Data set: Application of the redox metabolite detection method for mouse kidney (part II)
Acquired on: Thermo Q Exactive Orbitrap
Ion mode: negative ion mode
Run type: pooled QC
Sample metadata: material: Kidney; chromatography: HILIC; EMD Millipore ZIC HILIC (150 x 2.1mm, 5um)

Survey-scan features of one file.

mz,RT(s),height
292.191,118,8.4e4
267.196,118,7.9e4
313.238,119,1.6e5
643.291,119,8.1e5
524.299,119,7.0e5
547.962,119,5.9e5
200.174,119,3.7e5
197.154,119,3.7e5
235.170,119,3.3e5
316.948,119,3.1e5
597.305,119,2.3e5
205.160,119,2.2e5
243.196,119,2.0e5
740.523,119,1.5e5
195.139,119,1.5e5
343.260,119,1.5e5
552.272,119,1.5e5
528.272,119,1.3e5
221.154,119,1.3e5
598.373,119,1.2e5
473.683,119,1.2e5
671.467,119,1.1e5
377.070,119,1.0e5
390.240,119,1.0e5
261.646,119,1.0e5
260.992,119,9.2e4
544.267,120,4.2e5
612.390,120,1.8e5
354.102,120,1.4e5
461.682,120,9.6e4
385.223,121,5.4e5
314.950,121,4.7e5
616.473,121,3.6e5
464.314,121,3.2e5
371.208,121,3.0e5
254.176,121,1.7e5
793.548,121,1.2e5
893.578,121,1.2e5
348.148,121,1.2e5
608.357,121,1.1e5
236.096,121,1.1e5
288.127,121,9.7e4
116.928,121,9.5e4
215.165,121,9.3e4
522.283,121,9.0e4
369.220,121,8.9e4
240.059,121,8.1e4
621.306,122,4.0e5
300.994,122,8.2e4
571.290,122,5.8e5
258.007,122,5.3e5
238.145,122,3.2e5
240.160,122,3.0e5
486.344,122,2.8e5
183.139,122,2.4e5
228.160,122,1.9e5
266.139,122,1.4e5
307.081,122,1.2e5
338.070,122,1.2e5
272.186,122,1.1e5
522.356,122,1.1e5
227.148,122,1.0e5
482.288,122,9.8e4
267.160,122,8.6e4
595.289,123,1.8e5
488.359,123,1.5e5
185.155,124,7.5e5
629.331,124,4.6e5
605.329,124,3.9e5
261.007,124,2.9e5
270.171,124,2.5e5
213.149,124,2.3e5
187.134,124,2.3e5
427.213,124,2.1e5
135.045,124,1.5e5
252.160,124,1.4e5
256.101,124,1.2e5
163.113,124,1.2e5
224.129,124,1.2e5
331.142,124,1.1e5
261.646,124,9.9e4
236.078,124,7.9e4
386.212,125,1.3e5
508.327,125,1.0e5
226.145,125,9.3e5
169.123,125,6.1e5
476.278,125,5.4e5
329.190,125,5.2e5
436.283,125,4.6e5
606.341,125,3.4e5
213.102,125,3.4e5
462.299,125,3.1e5
300.935,125,2.5e5
496.267,125,2.3e5
241.181,125,2.3e5
457.234,125,2.3e5
283.255,125,1.8e5
459.250,125,1.7e5
225.149,125,1.5e5
86.000,125,1.3e5
